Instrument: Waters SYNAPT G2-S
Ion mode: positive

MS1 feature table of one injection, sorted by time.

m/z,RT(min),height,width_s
894.100,14.48,1.4e4,22
1100.043,14.48,1.4e4,13
1021.684,14.48,1.3e4,18
1191.546,14.48,1.2e4,11
1099.811,14.48,1.1e4,13
894.163,14.48,1.1e4,20
1099.891,14.48,1.1e4,18
953.772,14.48,1.1e4,18
1100.121,14.48,1.1e4,13
953.238,14.48,1.0e4,18
1191.463,14.48,9.8e3,13
1191.629,14.48,9.5e3,11
1021.254,14.48,9.3e3,15
953.170,14.48,9.2e3,15
1191.714,14.48,8.2e3,11
894.224,14.48,8.1e3,20
1191.381,14.48,7.8e3,13
1099.736,14.48,7.5e3,18
1100.276,14.48,7.3e3,15
1021.827,14.48,6.7e3,15
1191.797,14.48,6.7e3,13
894.289,14.48,6.3e3,20
840.208,14.48,5.9e3,20
953.104,14.48,5.8e3,15
841.153,14.48,5.7e3,18
840.326,14.48,5.4e3,15
892.787,14.48,4.8e3,20
894.345,14.48,4.8e3,20
1100.428,14.48,4.7e3,15
894.410,14.48,4.6e3,15
892.725,14.48,4.4e3,22
892.665,14.48,3.9e3,18
952.646,14.48,3.0e3,18
1022.044,14.48,2.8e3,18
937.663,14.48,2.0e3,17
98.961,14.52,4.2e4,11
139.988,14.52,2.2e4,11
894.037,14.52,1.8e4,18
893.911,14.52,1.8e4,20
100.957,14.52,1.7e4,11
893.787,14.52,1.2e4,18
840.390,14.52,6.7e3,15
1021.183,14.52,6.4e3,13
840.447,14.52,6.1e3,20
893.600,14.52,5.3e3,18
1021.899,14.52,5.3e3,13
840.619,14.52,3.7e3,18
1192.047,14.52,3.6e3,13
895.536,14.52,3.6e3,15
952.241,14.52,3.3e3,13
841.610,14.52,2.9e3,24
952.102,14.52,2.2e3,15
840.268,14.58,7.8e3,18
753.031,14.58,5.2e3,20
793.586,14.58,4.3e3,23
752.136,14.58,4.1e3,15
892.849,14.58,3.5e3,20
839.278,14.58,3.3e3,20
841.092,14.58,3.1e3,20
793.477,14.58,2.0e3,17
893.849,14.62,1.6e4,20
841.447,14.62,1.5e4,18
841.329,14.62,1.3e4,20
841.625,14.62,1.0e4,18
841.271,14.62,1.0e4,22
794.812,14.62,9.8e3,18
893.723,14.62,9.2e3,20
794.591,14.62,8.8e3,18
752.873,14.62,8.1e3,15
841.681,14.62,7.2e3,18
793.646,14.62,7.2e3,23
893.663,14.62,7.1e3,18
793.699,14.62,7.0e3,11
794.533,14.62,6.4e3,18
793.754,14.62,5.5e3,18
841.742,14.62,5.4e3,22
793.810,14.62,5.2e3,20
840.504,14.62,4.9e3,20
893.037,14.62,4.6e3,20
840.565,14.62,4.6e3,15
795.032,14.62,4.4e3,11
793.535,14.62,4.1e3,20
753.242,14.62,3.9e3,15
752.189,14.62,3.8e3,9
550.001,14.62,3.1e3,13
752.029,14.62,2.7e3,15
841.506,14.66,1.4e4,20
841.387,14.66,1.3e4,20
794.644,14.66,8.7e3,18
841.568,14.66,8.2e3,15
794.755,14.66,7.8e3,20
794.704,14.66,7.1e3,22
841.208,14.66,7.1e3,20
752.976,14.66,6.9e3,9
840.145,14.66,4.6e3,13
752.933,14.66,4.5e3,15
752.821,14.66,3.7e3,13
840.682,14.66,3.5e3,15
753.086,14.66,3.4e3,25
795.089,14.66,3.2e3,15
